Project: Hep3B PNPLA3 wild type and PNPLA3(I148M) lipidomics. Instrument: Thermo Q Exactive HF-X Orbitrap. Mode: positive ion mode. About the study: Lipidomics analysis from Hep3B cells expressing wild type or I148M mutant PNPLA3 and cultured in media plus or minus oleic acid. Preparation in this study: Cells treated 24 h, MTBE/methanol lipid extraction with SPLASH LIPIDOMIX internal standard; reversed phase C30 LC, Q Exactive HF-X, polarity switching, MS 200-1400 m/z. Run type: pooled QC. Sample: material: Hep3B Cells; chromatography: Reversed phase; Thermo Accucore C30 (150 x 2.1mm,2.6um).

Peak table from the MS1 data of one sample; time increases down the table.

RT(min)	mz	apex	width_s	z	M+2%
18.58	945.8223	1.9e6	5	1	20
18.58	871.7345	1.5e6	6	-	-
18.58	601.5184	1.2e6	5	-	-
18.58	658.6468	1.2e6	5	1	-
18.58	883.7758	9.7e5	4	1	-
18.58	857.7595	8.3e5	5	1	-
18.58	913.7231	7.3e5	5	1	-
18.58	939.7385	6.6e5	5	-	-
18.58	820.7027	5.8e5	18	1	-
18.59	830.6970	1.5e6	23	-	-
18.59	680.7028	8.9e5	4	1	-
18.59	840.7616	6.2e5	6	1	-
18.61	862.7483	1.6e6	5	1	-
18.61	836.7329	1.4e6	5	1	-
18.61	1365.9610	7.8e5	14	-	-
18.63	802.6940	6.2e5	28	1	-
18.64	916.7387	5.5e6	6	1	-
18.64	921.6944	1.4e6	5	-	-
18.64	847.6977	1.1e6	11	-	-
18.64	1395.9278	6.0e5	9	1	-
18.66	1390.9746	5.2e6	12	1	39
18.66	660.6648	4.7e6	6	1	13
18.66	872.7111	3.1e6	32	1	19
18.66	700.6582	2.1e6	5	1	-
18.66	805.6855	9.1e5	20	-	-
18.67	678.6755	6.0e6	6	1	13
18.67	890.7247	9.9e5	5	1	-
18.67	1373.9478	8.0e5	11	1	45
18.67	722.7129	7.3e5	4	1	-
18.69	890.7796	7.5e6	7	1	-
18.69	864.7642	4.7e6	5	1	-
18.69	846.6955	2.2e6	25	-	-
18.69	947.7098	1.6e6	7	1	19
18.69	1455.0053	1.4e6	9	1	43
18.69	1517.0209	7.5e5	9	1	-
18.69	963.6836	5.8e5	8	1	-
18.70	838.7473	6.7e5	5	-	-
18.72	752.6756	3.7e6	9	1	17
18.72	1399.9631	2.6e6	10	1	40
18.72	967.8178	2.2e6	19	-	-
18.72	1421.9402	1.4e6	10	1	55
18.72	966.8113	1.1e6	10	-	-
18.72	757.6298	9.6e5	9	1	-
18.72	295.2265	7.3e5	11	-	-
18.72	685.5541	7.2e5	7	1	-
18.73	369.3512	3.4e6	11	1	-
18.73	795.6465	2.5e6	20	1	-
18.73	916.7950	2.4e6	16	1	-
18.73	726.6596	1.4e6	5	1	-
18.73	663.5702	1.3e6	7	1	-
18.73	828.7093	9.1e5	12	-	-
18.73	277.2160	7.6e5	8	-	-
18.74	845.6620	3.4e6	5	1	-
18.74	887.6513	1.7e6	7	1	-
18.74	861.6364	1.2e6	5	1	-
18.74	973.7246	7.5e5	4	-	-
18.74	521.4557	6.1e5	9	1	-
18.76	871.6779	4.6e6	7	1	-
18.76	778.6911	4.4e6	19	1	22
18.76	783.6444	8.9e5	18	1	-
18.79	942.8089	2.0e6	11	1	41
18.79	776.7485	7.6e5	8	1	-
18.80	1425.9781	4.6e6	9	1	38
18.80	1493.0205	3.7e6	10	1	-
18.80	1447.9566	1.9e6	10	1	62
18.80	802.7636	7.2e5	5	1	-
18.82	954.7886	1.4e6	6	1	59
18.82	790.7593	1.3e6	5	1	-
18.82	909.7472	7.1e5	8	1	-
18.82	959.7429	6.1e5	4	-	-
18.83	897.6938	6.1e6	9	1	18
18.83	913.6675	2.0e6	11	1	32
18.83	1424.3899	1.9e6	4	1	-
18.83	948.7660	1.2e6	10	1	-
18.83	573.4869	9.7e5	18	1	-
18.85	866.7780	1.7e6	6	1	-
18.85	858.6908	1.3e6	6	1	-
18.85	928.7714	7.8e5	6	1	-
18.86	973.7253	2.1e6	5	1	25
18.86	1404.9889	1.2e6	11	1	42
18.86	682.6138	1.1e6	4	-	-
18.88	947.7098	2.3e6	4	1	-
18.88	995.7839	2.1e6	6	1	27
18.88	854.7234	1.9e6	12	1	-
18.88	599.5030	7.4e5	13	1	-
18.88	963.6833	7.3e5	4	1	-
18.88	989.6991	7.2e5	4	1	-
18.88	883.7331	6.2e5	24	1	-
18.89	1452.9976	2.2e6	8	1	-
18.89	994.7849	1.3e6	11	-	-
18.89	964.7954	1.1e6	5	1	-
18.89	809.6616	8.1e5	14	1	-
18.89	939.6833	7.9e5	11	1	-
18.89	1473.0360	7.6e5	11	-	-
18.91	938.7805	6.8e5	7	1	-
18.92	923.7101	2.1e6	12	1	24
18.92	994.8418	1.0e6	6	1	31
18.92	974.7824	5.7e5	10	1	-
18.94	804.7105	3.9e6	24	1	-
18.94	1451.9936	2.7e6	11	-	-
18.94	968.8234	1.7e6	23	1	28
18.94	1473.9710	1.4e6	10	1	69
18.95	1431.0049	3.2e6	10	1	43
18.95	603.5340	1.5e6	19	1	22
18.95	800.6848	6.3e5	27	-	-
18.97	894.8087	1.8e6	15	1	20
18.97	921.8266	1.6e6	19	1	-
18.97	926.7813	6.9e5	11	-	-
18.98	847.6767	5.8e6	7	1	-
18.98	821.6622	4.8e6	6	1	-
18.98	837.6364	1.5e6	6	1	-
18.98	896.7102	1.1e6	5	-	-
18.98	956.7691	7.6e5	12	1	-
18.98	930.7536	7.0e5	5	1	-
19.00	790.6913	5.4e6	6	1	-
19.00	874.6965	2.5e6	6	-	-
19.00	863.6509	2.0e6	7	1	23
19.00	898.7542	1.4e6	9	1	-
19.00	795.6468	1.1e6	5	-	-
19.01	1495.0356	3.3e6	19	1	-
19.03	880.7181	4.1e6	5	1	26
19.03	992.8272	1.1e6	5	1	-
19.03	946.8351	1.0e6	16	-	-
19.04	367.3355	2.3e6	5	-	-
19.04	297.2419	6.8e5	11	-	-
19.04	709.6217	5.9e5	6	-	-
19.05	822.7158	4.1e6	8	1	17
19.05	787.6217	4.1e6	9	1	24
19.05	1457.0199	3.3e6	8	1	44
19.05	682.6135	1.4e6	5	-	-
19.05	949.7243	1.2e6	15	-	-
19.05	760.5237	6.0e5	7	-	-
19.05	799.2701	5.8e5	12	-	-
19.07	495.4404	6.8e6	6	1	-
19.07	848.7325	4.4e6	14	1	17
19.07	467.4089	3.2e6	7	1	-
19.07	1541.3643	1.8e6	7	1	65
19.07	1515.3487	1.5e6	5	1	95
19.07	1546.3180	1.4e6	6	1	58
19.07	1567.3797	1.2e6	9	1	89
19.07	1520.3038	1.2e6	4	1	52
19.07	1489.3330	8.9e5	4	1	49
19.07	762.6052	6.0e5	7	-	-
19.07	786.2238	6.0e5	12	-	-
19.07	1376.9667	5.9e5	6	-	-
19.08	493.4245	5.9e6	6	1	-
19.08	549.4872	4.9e6	16	1	-
19.08	880.7330	4.5e6	4	-	-
19.08	813.6362	4.2e6	17	1	26
19.08	745.6292	3.5e6	4	1	-
19.08	854.7225	3.2e6	4	1	-
19.08	1499.4096	2.7e6	4	1	91
19.08	523.4717	2.3e6	6	1	-
19.08	808.7394	1.9e6	7	1	-
19.08	796.7031	1.3e6	4	1	-
19.08	999.7415	1.3e6	4	1	-
19.08	1021.7976	8.8e5	6	-	-
19.08	1572.3353	8.4e5	7	1	-
19.08	339.2889	7.7e5	6	-	-
19.08	1366.9735	7.5e5	10	1	-
19.08	982.7848	6.9e5	9	-	-
19.08	885.6917	6.7e5	6	-	-
19.08	904.8301	6.0e5	23	-	-
19.10	918.8104	6.4e6	9	1	-
19.10	520.5082	2.8e6	5	1	-
19.10	1392.9890	2.7e6	12	1	43
19.10	1498.4088	1.8e6	4	-	-
19.10	750.6957	1.7e6	6	1	-
19.10	383.3301	1.1e6	5	-	-
19.10	1593.3948	8.9e5	14	-	-
19.10	776.7484	6.9e5	4	-	-
19.11	892.7950	3.7e6	11	1	-
19.11	973.7246	1.6e6	4	1	-
19.11	802.7643	1.1e6	7	1	-
19.11	724.6808	1.0e6	4	-	-
19.11	835.7556	9.7e5	11	-	-
19.11	989.6992	7.1e5	4	-	-
19.13	906.7539	7.0e6	7	1	17
19.13	1401.9780	2.1e6	11	1	40
19.13	778.7629	1.4e6	4	1	-
19.13	1423.9594	9.7e5	11	1	-
19.13	944.8219	9.3e5	12	-	-
19.13	512.3004	5.6e5	77	-	-
19.14	804.7788	5.3e6	4	1	21
19.14	1594.3980	1.1e6	17	1	-
19.14	214.3817	9.6e5	6	-	-
19.14	760.6747	7.1e5	20	-	-
19.14	1046.8158	6.5e5	4	-	-
19.14	211.1326	5.9e5	44	-	-
19.16	547.4714	5.2e6	13	1	-
19.16	830.7245	4.0e6	14	1	-
19.16	839.6516	3.5e6	14	-	-
19.16	892.7380	3.5e6	6	1	-
19.16	1449.9722	2.1e6	10	1	-
19.16	518.4926	1.3e6	5	1	-
19.16	841.6553	8.4e5	18	-	-
19.16	1498.0477	6.8e5	6	-	-
19.17	1427.9936	4.6e6	10	1	45
19.17	947.8409	8.2e5	18	-	-
19.17	1483.0346	6.7e5	13	1	-
19.19	873.6927	7.1e6	7	1	-
19.19	889.6665	2.9e6	7	1	24
19.19	1620.4133	7.7e5	13	1	-
19.19	861.7717	7.1e5	13	-	-
19.19	1599.3542	7.0e5	14	-	-
19.19	909.7655	6.6e5	6	-	-
19.20	899.7088	7.1e6	7	1	24
19.20	847.6767	3.2e6	5	1	-
19.20	932.7695	2.5e6	11	1	-
19.20	573.4870	1.8e6	15	-	-
19.20	1669.4287	1.1e6	6	1	59
19.20	688.6296	8.0e5	22	-	-
19.20	1695.4407	7.8e5	7	-	-
19.20	595.4712	7.0e5	5	-	-
19.20	1649.3707	5.8e5	7	-	-
19.22	915.6825	2.9e6	6	1	-
19.22	684.6109	2.3e6	131	-	-
19.22	951.7831	1.4e6	7	1	-
19.22	865.6609	8.1e5	4	-	-
19.22	890.7774	6.5e5	11	-	-
19.22	1624.3684	5.7e5	10	-	-
19.23	1619.4106	8.2e5	9	-	-
19.23	811.9173	6.6e5	10	-	-
19.25	874.7488	3.1e6	12	1	22
19.25	840.6555	2.1e6	12	-	-
19.25	574.4906	9.4e5	18	-	-
19.25	338.3411	9.0e5	29	-	-
19.25	411.3617	8.3e5	5	-	-
19.25	1598.3498	7.2e5	12	-	-
19.25	891.7820	6.5e5	9	-	-
19.26	1454.0085	3.8e6	11	1	44
19.26	519.4402	2.8e6	11	1	-
19.26	754.6909	2.8e6	5	-	-
19.26	724.6801	1.7e6	4	-	-
19.26	1475.9863	1.5e6	11	1	63
19.26	739.5683	1.1e6	8	1	-
19.26	578.5218	1.1e6	5	-	-
19.28	885.6723	7.8e6	6	1	22
19.28	936.7425	3.5e6	4	1	26
19.28	901.6461	2.6e6	4	1	32
19.28	601.5185	2.2e6	15	1	-
19.28	781.6123	1.8e6	4	1	-
19.28	603.4402	1.8e6	4	-	-
19.28	671.5030	1.7e6	4	-	-
19.28	467.3151	1.5e6	5	-	-
19.28	713.5499	1.4e6	4	1	-
19.28	535.3776	1.3e6	4	-	-
19.28	399.2519	1.1e6	5	-	-
19.28	645.4885	1.1e6	5	-	-
19.28	509.3619	1.0e6	4	-	-
19.28	1681.4056	9.8e5	4	1	103
19.28	727.5652	9.7e5	4	-	-
19.28	698.6650	9.2e5	4	-	-
19.28	523.3775	7.8e5	4	-	-
19.28	536.3814	7.7e5	4	-	-
19.28	1708.4271	7.2e5	4	-	-
19.28	1745.4156	6.6e5	4	-	-
19.29	1250.1367	1.3e6	4	1	-
19.29	1655.3899	1.3e6	4	1	-
19.29	664.6963	1.2e6	4	-	-
19.29	1267.1511	1.1e6	10	1	-
19.29	441.2991	9.9e5	4	-	-
19.29	577.4242	8.4e5	4	-	-
19.29	659.5097	7.3e5	19	-	-
19.29	237.1117	6.5e5	4	-	-
19.30	975.7401	3.3e6	6	1	28
19.30	551.5023	1.2e6	5	-	-
19.30	1026.8117	9.2e5	4	1	-
19.30	868.7877	6.1e5	4	-	-
19.32	856.7383	6.6e6	11	1	-
19.32	949.7249	3.0e6	5	1	-
19.32	945.8212	1.8e6	6	-	-
19.32	958.7846	1.7e6	7	-	-
19.32	965.6999	1.6e6	4	1	-
19.32	991.7131	1.6e6	5	1	40
19.32	1001.7541	1.4e6	5	1	-
19.32	1407.0038	7.8e5	8	-	-
19.32	861.6942	7.2e5	6	1	-
19.32	1017.7293	7.0e5	7	-	-
19.32	400.3204	5.7e5	26	-	-
19.33	1433.0200	2.4e6	13	1	40
19.33	1023.8152	1.9e6	6	1	-
19.33	1572.4310	1.7e6	4	1	-
19.33	886.7457	1.0e6	6	-	-
19.33	866.7792	8.8e5	6	-	-
19.35	901.7675	1.6e6	11	1	-
19.35	867.7833	7.9e5	4	-	-
19.35	679.6339	7.2e5	56	-	-
19.35	1566.4146	5.9e5	4	-	-
19.36	811.6770	3.6e6	15	1	37
19.36	865.6664	2.3e6	13	1	30
19.36	545.4557	1.6e6	9	1	-
19.36	862.7472	1.3e6	16	1	-
19.36	599.5024	1.1e6	11	1	-
19.36	886.7868	7.9e5	12	-	-
19.36	801.6371	7.4e5	8	-	-
19.38	915.6832	6.1e6	9	1	-
19.38	1497.0502	2.8e6	11	1	50
19.38	785.6625	2.7e6	7	1	28
19.38	535.4711	1.9e6	9	1	-
19.38	938.7849	1.4e6	5	-	-
19.38	836.7331	1.1e6	8	1	-
19.38	507.4400	1.1e6	5	-	-
19.38	452.3939	9.1e5	32	-	-
19.38	563.5023	8.1e5	5	-	-
19.38	223.6844	6.5e5	7	-	-
19.39	950.7793	4.2e6	8	1	-
19.39	1459.0346	3.3e6	11	1	39
19.39	889.6668	2.9e6	4	1	-
19.39	1771.4770	1.7e6	5	1	-
19.39	214.3846	1.7e6	16	-	-
19.39	561.4868	1.3e6	11	1	-
19.39	481.4245	1.2e6	4	-	-
19.39	1721.4571	1.1e6	7	1	-
19.39	895.6541	9.3e5	6	-	-
19.39	604.5375	8.7e5	9	-	-
19.39	828.6535	6.2e5	12	-	-
19.39	223.6899	5.9e5	6	-	-
19.39	424.3625	5.6e5	32	-	-
19.41	873.6930	6.5e6	5	1	-
19.41	523.4715	2.2e6	7	1	-
19.41	658.5952	1.7e6	25	-	-
19.41	1747.4725	1.5e6	5	1	-
19.41	925.7729	1.4e6	6	-	-
19.41	623.5017	1.1e6	7	-	-
19.41	899.7665	9.8e5	6	-	-
19.41	1696.4471	9.0e5	5	1	-
19.41	902.6284	8.3e5	7	-	-
19.41	504.0404	8.1e5	30	-	-
19.41	1753.4334	5.8e5	5	-	-
19.41	1266.1308	5.7e5	17	-	-
19.42	976.7937	6.0e6	7	1	31
19.42	703.6252	5.7e6	251	-	-
19.42	962.8140	2.2e6	8	1	-
19.42	809.7333	1.9e6	11	-	-
19.42	1797.4905	1.9e6	6	1	90
19.42	1823.5052	1.8e6	4	1	75
19.42	621.4870	1.7e6	6	1	-
19.42	912.7655	1.6e6	4	-	-
19.42	921.8583	1.6e6	4	-	-
19.42	928.9927	1.5e6	7	-	-
19.42	1829.4626	1.4e6	4	-	-
19.42	649.5182	1.3e6	8	1	-
19.42	912.6532	1.3e6	6	-	-
19.42	804.7796	1.1e6	7	-	-
19.42	913.6440	1.1e6	7	-	-
19.42	886.9815	1.0e6	7	-	-
19.42	930.0090	9.2e5	4	-	-
19.42	230.1882	8.7e5	7	-	-
19.42	234.0970	8.6e5	125	-	-
19.42	1684.4472	7.7e5	6	1	-
19.42	230.1945	7.2e5	8	-	-
19.42	1709.4585	7.0e5	4	1	-
19.42	779.7674	6.9e5	4	-	-
19.42	1778.4427	6.7e5	5	-	-
19.42	230.4392	6.4e5	6	-	-
19.44	904.7459	8.1e5	8	-	-
19.44	1803.4491	8.1e5	6	1	-
19.44	844.6888	6.2e5	7	-	-
19.44	992.8249	6.1e5	8	-	-
19.45	246.2423	6.7e5	28	-	-
19.45	827.7107	6.2e5	11	-	-
19.45	546.2846	5.8e5	18	-	-
19.47	1022.8151	3.1e6	4	1	-
19.47	963.9052	1.7e6	75	-	-
19.47	959.7874	1.0e6	6	-	-
19.47	533.4562	1.0e6	5	-	-
19.47	716.5517	7.9e5	10	-	-
19.47	218.2112	6.9e5	50	-	-
19.47	733.5540	6.6e5	8	-	-
19.48	967.7134	2.8e6	7	1	30
19.48	1002.8095	1.9e6	7	1	-
19.48	759.6723	1.7e6	176	1	-
19.48	725.6866	1.6e6	41	-	-
19.48	797.7406	1.5e6	4	-	-
19.48	1485.0502	8.1e5	9	1	-
19.48	468.3887	7.2e5	11	-	-
19.48	408.3677	6.9e5	41	-	-
19.48	204.0977	6.1e5	120	-	-
19.50	951.7400	6.6e6	6	1	29
19.50	837.6929	3.4e6	8	1	19
19.50	1565.4126	2.4e6	6	1	55
19.50	887.7082	1.4e6	7	1	-
19.50	682.6149	1.1e6	6	-	-
19.50	1548.3853	1.0e6	6	-	-
19.50	394.3524	7.3e5	139	-	-
19.50	947.9048	7.1e5	15	-	-
19.50	391.2834	5.8e5	103	-	-
19.51	369.3511	2.7e6	9	1	-
19.51	1395.0051	2.1e6	10	1	-
19.51	888.7629	1.9e6	8	1	-
19.51	863.7090	1.6e6	7	1	-
19.51	747.6629	8.8e5	20	-	-
19.51	1028.9149	7.0e5	10	-	-
19.51	1001.9057	7.0e5	9	-	-
19.52	1421.0200	7.3e6	10	1	37
19.52	970.7850	4.8e6	6	1	-
19.52	1403.9942	1.2e6	7	1	-
19.52	853.6664	1.2e6	6	1	-
19.52	882.8080	1.1e6	8	1	-
